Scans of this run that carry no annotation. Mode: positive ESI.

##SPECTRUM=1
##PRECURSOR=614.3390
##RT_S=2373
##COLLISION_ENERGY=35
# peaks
Mz 312.2774 y 132
Mz 359.7762 y 143
Mz 434.4043 y 126
Mz 438.3835 y 136
Mz 452.4930 y 152
Mz 481.2711 y 138
Mz 482.2006 y 272
Mz 488.8994 y 160
Mz 523.4501 y 154
Mz 540.4131 y 241
Mz 542.6423 y 129
Mz 563.7619 y 558
Mz 564.6050 y 172
Mz 570.1902 y 143
Mz 578.0765 y 255
Mz 582.8693 y 180
Mz 594.7509 y 187
Mz 596.2733 y 999
Mz 598.2413 y 136
Mz 599.1347 y 239
Mz 602.0425 y 311
Mz 606.4254 y 877
//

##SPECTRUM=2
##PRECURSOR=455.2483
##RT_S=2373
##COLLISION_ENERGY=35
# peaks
Mz 207.0819 y 68
Mz 259.1565 y 95
Mz 271.1727 y 110
Mz 289.0677 y 147
Mz 293.1711 y 302
Mz 308.3104 y 124
Mz 315.0613 y 86
Mz 322.7750 y 78
Mz 367.2902 y 100
Mz 380.2471 y 74
Mz 383.2130 y 100
Mz 389.1429 y 121
Mz 394.8838 y 106
Mz 409.2054 y 134
Mz 410.2806 y 180
Mz 411.3115 y 532
Mz 412.2127 y 138
Mz 419.3991 y 99
Mz 436.4254 y 248
Mz 437.2762 y 999
Mz 438.1851 y 98
Mz 445.7779 y 385
//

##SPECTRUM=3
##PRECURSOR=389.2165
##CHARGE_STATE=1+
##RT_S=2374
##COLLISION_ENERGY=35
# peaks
Mz 151.0263 y 22
Mz 163.0529 y 29
Mz 169.1198 y 118
Mz 173.1299 y 15
Mz 180.9715 y 16
Mz 191.1345 y 72
Mz 208.9663 y 187
Mz 221.9689 y 13
Mz 225.9336 y 22
Mz 227.1426 y 999
Mz 284.9578 y 14
Mz 313.1235 y 13
Mz 322.9567 y 14
Mz 327.1738 y 14
Mz 330.9854 y 49
Mz 343.0778 y 20
Mz 352.8722 y 56
Mz 357.3377 y 15
Mz 359.2063 y 22
Mz 371.2380 y 144
Mz 372.2181 y 100
Mz 379.7479 y 38
//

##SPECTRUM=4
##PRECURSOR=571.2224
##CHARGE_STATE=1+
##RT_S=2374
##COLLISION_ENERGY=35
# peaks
Mz 213.1419 y 126
Mz 249.3056 y 147
Mz 324.2260 y 327
Mz 342.1656 y 146
Mz 377.0621 y 259
Mz 378.2246 y 215
Mz 395.1816 y 259
Mz 408.0524 y 231
Mz 409.4264 y 170
Mz 425.0344 y 190
Mz 426.0233 y 134
Mz 438.1893 y 229
Mz 449.4092 y 280
Mz 450.3007 y 340
Mz 451.2794 y 263
Mz 499.6086 y 155
Mz 527.2821 y 232
Mz 552.6738 y 296
Mz 553.4901 y 484
Mz 554.3277 y 999
Mz 562.4106 y 171
Mz 563.5289 y 338
//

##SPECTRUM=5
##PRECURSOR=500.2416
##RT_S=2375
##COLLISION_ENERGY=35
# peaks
Mz 160.9848 y 45
Mz 162.0184 y 27
Mz 178.9744 y 90
Mz 193.0806 y 152
Mz 233.0910 y 27
Mz 308.0958 y 999
Mz 344.3216 y 15
Mz 371.2573 y 19
Mz 482.2816 y 44
//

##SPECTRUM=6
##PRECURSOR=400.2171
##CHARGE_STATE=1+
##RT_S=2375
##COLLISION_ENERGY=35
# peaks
Mz 114.9538 y 55
Mz 132.9939 y 50
Mz 144.9852 y 61
Mz 150.0567 y 55
Mz 162.8666 y 40
Mz 220.9856 y 120
Mz 241.0650 y 41
Mz 250.1532 y 33
Mz 250.9258 y 303
Mz 257.9154 y 54
Mz 258.9046 y 458
Mz 263.1580 y 38
Mz 268.1895 y 61
Mz 283.8556 y 49
Mz 294.3618 y 206
Mz 295.0648 y 999
Mz 319.1292 y 35
Mz 365.0929 y 47
Mz 381.2030 y 98
Mz 382.2907 y 690
Mz 383.0354 y 334
Mz 385.1637 y 44
//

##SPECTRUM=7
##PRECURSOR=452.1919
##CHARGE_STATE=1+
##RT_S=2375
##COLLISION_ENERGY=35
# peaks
Mz 144.1061 y 104
Mz 252.2369 y 22
Mz 270.1465 y 321
Mz 288.1785 y 999
Mz 290.2450 y 24
Mz 306.1585 y 59
Mz 390.2597 y 25
Mz 408.2324 y 76
Mz 433.1772 y 27
Mz 434.2277 y 21
//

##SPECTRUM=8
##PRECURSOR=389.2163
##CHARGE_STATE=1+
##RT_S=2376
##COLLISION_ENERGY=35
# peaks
Mz 132.8634 y 17
Mz 169.0599 y 149
Mz 173.1272 y 28
Mz 191.0474 y 44
Mz 209.0494 y 122
Mz 227.1116 y 999
Mz 231.1320 y 21
Mz 245.0294 y 18
Mz 257.2107 y 37
Mz 285.0916 y 27
Mz 287.0712 y 20
Mz 297.1977 y 17
Mz 329.1027 y 17
Mz 331.2429 y 32
Mz 343.2175 y 22
Mz 353.1802 y 52
Mz 357.1359 y 32
Mz 359.2003 y 20
Mz 370.4277 y 56
Mz 371.1954 y 221
Mz 372.2044 y 165
Mz 380.0092 y 44
//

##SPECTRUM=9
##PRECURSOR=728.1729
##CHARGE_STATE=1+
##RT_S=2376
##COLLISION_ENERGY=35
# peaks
Mz 312.2891 y 98
Mz 317.1133 y 999
Mz 318.0374 y 651
Mz 421.4145 y 92
Mz 433.2584 y 155
Mz 477.6776 y 95
Mz 479.1708 y 496
Mz 480.1717 y 282
Mz 516.3492 y 230
Mz 551.3391 y 84
Mz 552.0737 y 117
Mz 564.8564 y 743
Mz 565.6301 y 506
Mz 566.3395 y 672
Mz 581.3893 y 77
Mz 605.5518 y 82
Mz 606.6561 y 84
Mz 650.4997 y 81
Mz 691.4631 y 240
Mz 692.2645 y 111
Mz 709.2896 y 812
Mz 710.3901 y 573
//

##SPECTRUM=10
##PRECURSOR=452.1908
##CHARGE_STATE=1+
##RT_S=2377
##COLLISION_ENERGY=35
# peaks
Mz 144.0328 y 136
Mz 187.0285 y 15
Mz 246.1441 y 13
Mz 252.0645 y 15
Mz 270.2029 y 369
Mz 288.1406 y 999
Mz 306.2569 y 75
Mz 390.2495 y 15
Mz 408.3105 y 50
Mz 434.2477 y 15
//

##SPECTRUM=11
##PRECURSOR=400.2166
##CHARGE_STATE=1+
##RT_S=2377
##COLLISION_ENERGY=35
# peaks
Mz 114.9882 y 58
Mz 133.0475 y 47
Mz 145.1757 y 24
Mz 149.9131 y 30
Mz 162.9530 y 34
Mz 175.0558 y 20
Mz 219.0266 y 17
Mz 220.8346 y 138
Mz 238.2189 y 16
Mz 250.7989 y 286
Mz 257.9098 y 73
Mz 258.8734 y 269
Mz 268.1183 y 31
Mz 276.7283 y 33
Mz 284.0534 y 31
Mz 293.0730 y 22
Mz 294.9519 y 999
Mz 369.3177 y 18
Mz 381.0420 y 29
Mz 382.1903 y 358
Mz 382.9628 y 414
Mz 391.1600 y 45
//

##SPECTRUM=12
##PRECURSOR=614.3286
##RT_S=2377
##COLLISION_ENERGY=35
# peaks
Mz 327.0746 y 176
Mz 435.3277 y 196
Mz 436.8721 y 332
Mz 452.1610 y 406
Mz 453.3091 y 259
Mz 467.0089 y 181
Mz 481.3958 y 659
Mz 482.5319 y 592
Mz 493.2236 y 249
Mz 500.0692 y 255
Mz 540.5541 y 250
Mz 555.5398 y 205
Mz 570.6445 y 234
Mz 582.6334 y 504
Mz 583.3929 y 662
Mz 586.7543 y 238
Mz 595.8167 y 999
Mz 596.4708 y 737
Mz 597.4072 y 177
Mz 600.0640 y 201
Mz 605.8908 y 945
Mz 606.6422 y 993
//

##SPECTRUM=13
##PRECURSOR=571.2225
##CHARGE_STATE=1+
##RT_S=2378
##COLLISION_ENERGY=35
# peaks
Mz 230.9922 y 262
Mz 277.3364 y 48
Mz 294.3020 y 49
Mz 305.0099 y 69
Mz 315.1230 y 39
Mz 359.0794 y 215
Mz 375.8780 y 73
Mz 377.0660 y 999
Mz 388.9041 y 137
Mz 395.2156 y 565
Mz 405.8796 y 51
Mz 406.9209 y 213
Mz 424.8484 y 425
Mz 437.2210 y 274
Mz 449.2625 y 467
Mz 450.2299 y 406
Mz 495.3139 y 55
Mz 534.5342 y 41
Mz 535.2587 y 72
Mz 552.6482 y 487
Mz 553.4229 y 244
Mz 562.1375 y 37
//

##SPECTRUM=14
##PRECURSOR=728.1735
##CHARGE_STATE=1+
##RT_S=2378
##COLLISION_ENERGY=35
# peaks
Mz 302.3437 y 90
Mz 317.1540 y 999
Mz 318.0908 y 547
Mz 323.1254 y 89
Mz 335.0361 y 126
Mz 479.1321 y 545
Mz 480.1381 y 446
Mz 503.2117 y 110
Mz 509.3572 y 103
Mz 510.1827 y 85
Mz 552.3303 y 85
Mz 564.5981 y 119
Mz 565.2618 y 507
Mz 566.2213 y 995
Mz 595.3304 y 89
Mz 613.8243 y 195
Mz 638.9319 y 141
Mz 653.8990 y 151
Mz 677.1618 y 105
Mz 706.5692 y 87
Mz 709.1639 y 181
Mz 710.4360 y 524
//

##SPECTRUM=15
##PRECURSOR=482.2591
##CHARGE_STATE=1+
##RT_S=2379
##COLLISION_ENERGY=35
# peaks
Mz 315.0982 y 10
Mz 321.1746 y 21
Mz 332.1467 y 15
Mz 333.1610 y 34
Mz 335.1670 y 44
Mz 396.1960 y 11
Mz 437.2123 y 13
Mz 447.2325 y 379
Mz 465.1744 y 999
//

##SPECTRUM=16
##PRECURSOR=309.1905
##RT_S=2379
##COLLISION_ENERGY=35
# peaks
Mz 129.1242 y 131
Mz 137.1030 y 87
Mz 146.9976 y 318
Mz 162.0336 y 62
Mz 165.0563 y 79
Mz 179.0501 y 332
Mz 180.0436 y 319
Mz 193.0377 y 86
Mz 205.1429 y 77
Mz 234.2129 y 121
Mz 249.0600 y 249
Mz 263.2299 y 244
Mz 266.8224 y 137
Mz 267.8854 y 77
Mz 273.2836 y 106
Mz 277.1384 y 300
Mz 280.2536 y 74
Mz 281.1640 y 374
Mz 291.2181 y 999
Mz 292.0940 y 92
Mz 294.0844 y 114
Mz 300.0796 y 207
//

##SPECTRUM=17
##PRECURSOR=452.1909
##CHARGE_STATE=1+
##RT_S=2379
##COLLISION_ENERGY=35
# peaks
Mz 143.9484 y 115
Mz 145.0758 y 16
Mz 252.2206 y 28
Mz 270.1686 y 315
Mz 271.1883 y 45
Mz 288.1772 y 999
Mz 289.1704 y 145
Mz 306.2426 y 61
Mz 390.2511 y 21
Mz 408.1941 y 59
Mz 409.3165 y 15
Mz 435.4033 y 13
//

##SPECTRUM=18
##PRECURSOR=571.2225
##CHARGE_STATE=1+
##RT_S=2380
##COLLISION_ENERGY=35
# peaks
Mz 187.0009 y 69
Mz 231.0975 y 351
Mz 294.1663 y 129
Mz 304.9584 y 68
Mz 358.9761 y 293
Mz 376.3655 y 81
Mz 377.1015 y 999
Mz 389.0821 y 158
Mz 394.3554 y 114
Mz 394.9683 y 607
Mz 406.4694 y 109
Mz 407.2547 y 204
Mz 424.9003 y 590
Mz 431.2258 y 65
Mz 437.2743 y 251
Mz 449.2327 y 576
Mz 450.2760 y 490
Mz 534.6656 y 90
Mz 535.4833 y 69
Mz 552.4277 y 335
Mz 553.2328 y 460
Mz 559.8292 y 179
//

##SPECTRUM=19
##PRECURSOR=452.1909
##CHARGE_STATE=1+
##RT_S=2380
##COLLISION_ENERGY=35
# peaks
Mz 143.9693 y 120
Mz 145.0033 y 14
Mz 186.9687 y 10
Mz 252.2045 y 13
Mz 270.1277 y 323
Mz 271.1945 y 55
Mz 288.1511 y 999
Mz 289.1991 y 173
Mz 306.1306 y 61
Mz 307.1777 y 10
Mz 390.2837 y 22
Mz 408.2791 y 51
Mz 409.4134 y 15
//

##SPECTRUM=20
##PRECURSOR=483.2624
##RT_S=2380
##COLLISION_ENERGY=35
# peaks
Mz 303.2128 y 13
Mz 315.3322 y 14
Mz 321.2863 y 28
Mz 332.2070 y 14
Mz 333.2231 y 20
Mz 335.2340 y 60
Mz 407.1996 y 16
Mz 437.2583 y 25
Mz 447.3334 y 334
Mz 465.2106 y 999
Mz 467.5115 y 16
Mz 475.0018 y 19
//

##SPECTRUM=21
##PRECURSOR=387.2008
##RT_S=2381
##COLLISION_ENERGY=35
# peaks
Mz 207.1107 y 999
Mz 213.1714 y 200
Mz 214.2726 y 53
Mz 225.0234 y 878
Mz 230.9513 y 56
Mz 248.9780 y 54
Mz 282.9952 y 47
Mz 293.0823 y 40
Mz 305.2095 y 44
Mz 315.3196 y 116
Mz 320.9417 y 57
Mz 327.2994 y 53
Mz 328.8933 y 305
Mz 329.7365 y 86
Mz 343.2297 y 88
Mz 351.1418 y 49
Mz 355.4282 y 58
Mz 356.8837 y 42
Mz 363.4066 y 56
Mz 365.1120 y 64
Mz 369.0542 y 705
Mz 372.8183 y 57
//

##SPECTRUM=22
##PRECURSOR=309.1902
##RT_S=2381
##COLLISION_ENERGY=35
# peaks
Mz 128.9032 y 197
Mz 147.0094 y 450
Mz 162.0761 y 74
Mz 163.0769 y 89
Mz 165.0623 y 74
Mz 174.9642 y 143
Mz 179.0477 y 219
Mz 180.1504 y 175
Mz 223.2625 y 81
Mz 234.0904 y 69
Mz 249.1031 y 328
Mz 263.1923 y 113
Mz 273.2821 y 116
Mz 277.1913 y 260
Mz 281.2086 y 350
Mz 285.9096 y 68
Mz 289.9401 y 73
Mz 291.1792 y 999
Mz 292.1960 y 136
Mz 294.0433 y 157
Mz 300.1509 y 118
Mz 300.9465 y 81
//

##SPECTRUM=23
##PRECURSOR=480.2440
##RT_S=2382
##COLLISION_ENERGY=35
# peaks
Mz 258.8491 y 384
Mz 282.3195 y 148
Mz 295.0914 y 307
Mz 300.0634 y 330
Mz 304.2827 y 172
Mz 311.1868 y 155
Mz 317.1250 y 317
Mz 318.1390 y 476
Mz 333.1216 y 146
Mz 341.1840 y 442
Mz 342.4044 y 147
Mz 359.3103 y 452
Mz 380.3410 y 319
Mz 412.8412 y 171
Mz 433.9922 y 222
Mz 436.2600 y 163
Mz 444.3776 y 214
Mz 461.3260 y 453
Mz 462.1195 y 999
Mz 462.7555 y 372
Mz 470.8235 y 163
Mz 471.6554 y 181
//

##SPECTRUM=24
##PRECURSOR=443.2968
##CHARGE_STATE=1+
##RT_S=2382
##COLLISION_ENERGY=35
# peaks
Mz 156.0148 y 348
Mz 158.1577 y 115
Mz 175.0656 y 672
Mz 183.0331 y 22
Mz 226.2595 y 23
Mz 228.2115 y 29
Mz 253.1676 y 33
Mz 254.2263 y 37
Mz 269.0388 y 32
Mz 271.2399 y 999
Mz 288.2338 y 106
Mz 366.1581 y 50
Mz 367.2906 y 209
Mz 383.4272 y 17
Mz 384.9101 y 18
Mz 399.2649 y 31
Mz 401.3402 y 68
Mz 407.4147 y 20
Mz 424.3384 y 32
Mz 425.3271 y 424
Mz 426.3114 y 27
Mz 433.8118 y 21
//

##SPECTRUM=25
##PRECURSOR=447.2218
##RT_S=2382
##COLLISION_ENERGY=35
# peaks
Mz 157.0324 y 52
Mz 185.0828 y 54
Mz 213.0154 y 88
Mz 249.1391 y 157
Mz 267.1257 y 580
Mz 272.0427 y 54
Mz 274.2562 y 70
Mz 283.1748 y 117
Mz 285.0633 y 779
Mz 296.9735 y 131
Mz 315.2184 y 348
Mz 343.1077 y 55
Mz 381.2334 y 154
Mz 386.8946 y 52
Mz 401.1278 y 250
Mz 402.2520 y 73
Mz 403.2762 y 138
Mz 411.0666 y 144
Mz 428.4463 y 304
Mz 429.1927 y 999
Mz 430.2488 y 117
Mz 438.1327 y 198
//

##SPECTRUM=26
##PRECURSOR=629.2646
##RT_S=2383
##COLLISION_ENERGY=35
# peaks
Mz 307.0349 y 266
Mz 316.0288 y 135
Mz 360.1619 y 326
Mz 363.0501 y 186
Mz 417.2582 y 304
Mz 435.1672 y 736
Mz 446.9827 y 423
Mz 452.3980 y 317
Mz 453.2001 y 799
Mz 465.1141 y 999
Mz 466.2866 y 157
Mz 482.3515 y 244
Mz 483.0208 y 952
Mz 496.2473 y 272
Mz 497.4966 y 172
Mz 513.3115 y 138
Mz 542.5460 y 156
Mz 584.4026 y 308
Mz 585.2975 y 519
Mz 610.2895 y 470
Mz 611.2532 y 897
Mz 611.9086 y 157
//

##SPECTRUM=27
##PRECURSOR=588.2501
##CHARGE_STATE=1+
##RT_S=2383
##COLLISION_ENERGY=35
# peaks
Mz 245.1991 y 119
Mz 335.3265 y 106
Mz 377.1086 y 172
Mz 378.1802 y 119
Mz 425.3331 y 107
Mz 426.1235 y 265
Mz 441.1453 y 176
Mz 455.2763 y 999
Mz 456.3088 y 249
Mz 467.8665 y 101
Mz 495.4175 y 138
Mz 497.3695 y 143
Mz 520.3745 y 136
Mz 521.4492 y 220
Mz 529.8802 y 283
Mz 530.5617 y 110
Mz 543.8745 y 135
Mz 551.3268 y 188
Mz 552.4100 y 120
Mz 569.2880 y 589
Mz 570.2719 y 397
Mz 571.0884 y 518
//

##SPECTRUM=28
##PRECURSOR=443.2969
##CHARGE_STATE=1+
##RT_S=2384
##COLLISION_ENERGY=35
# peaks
Mz 156.0591 y 325
Mz 157.1389 y 33
Mz 158.0331 y 147
Mz 175.0292 y 639
Mz 226.1477 y 20
Mz 228.2428 y 25
Mz 246.1978 y 12
Mz 251.1925 y 14
Mz 253.2450 y 26
Mz 254.1880 y 18
Mz 269.0303 y 46
Mz 271.1789 y 999
Mz 288.2285 y 74
Mz 366.3484 y 20
Mz 367.2418 y 118
Mz 396.9932 y 29
Mz 399.2216 y 19
Mz 401.4582 y 78
Mz 407.2687 y 15
Mz 408.3180 y 15
Mz 424.6607 y 57
Mz 425.3283 y 354
//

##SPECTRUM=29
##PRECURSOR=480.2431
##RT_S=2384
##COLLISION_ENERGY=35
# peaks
Mz 259.0257 y 227
Mz 278.0286 y 219
Mz 294.9551 y 279
Mz 300.1940 y 204
Mz 317.1345 y 595
Mz 318.1582 y 563
Mz 327.2490 y 311
Mz 341.2816 y 773
Mz 359.1089 y 761
Mz 378.0140 y 197
Mz 380.2466 y 257
Mz 393.1848 y 192
Mz 414.0481 y 349
Mz 434.2137 y 365
Mz 435.2235 y 270
Mz 435.8376 y 421
Mz 443.7976 y 346
Mz 452.0049 y 212
Mz 461.8653 y 673
Mz 462.4892 y 999
Mz 470.8080 y 757
Mz 471.8542 y 321
//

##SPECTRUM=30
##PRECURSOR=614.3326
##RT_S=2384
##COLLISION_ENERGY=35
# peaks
Mz 437.2435 y 127
Mz 452.4007 y 229
Mz 453.2313 y 141
Mz 457.8018 y 185
Mz 475.6998 y 107
Mz 480.6865 y 135
Mz 481.5107 y 404
Mz 482.3134 y 258
Mz 520.4061 y 143
Mz 551.9045 y 110
Mz 560.5184 y 114
Mz 563.8214 y 275
Mz 569.4163 y 188
Mz 570.3782 y 106
Mz 577.5250 y 120
Mz 578.2841 y 206
Mz 583.9921 y 134
Mz 592.4914 y 131
Mz 595.5074 y 502
Mz 596.3575 y 999
Mz 605.0048 y 141
Mz 606.4067 y 559
//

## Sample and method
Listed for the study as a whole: Petroselinum crispum, blank sample
Acquired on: LTQ-FT (Thermo Fisher Scientific)
Sample: cultivar: Paramount; tissue: shoot; treatment: cultivation shelf grown; organism: Petroselinum crispum
Study: LC-MS analysis of parsley
Accession: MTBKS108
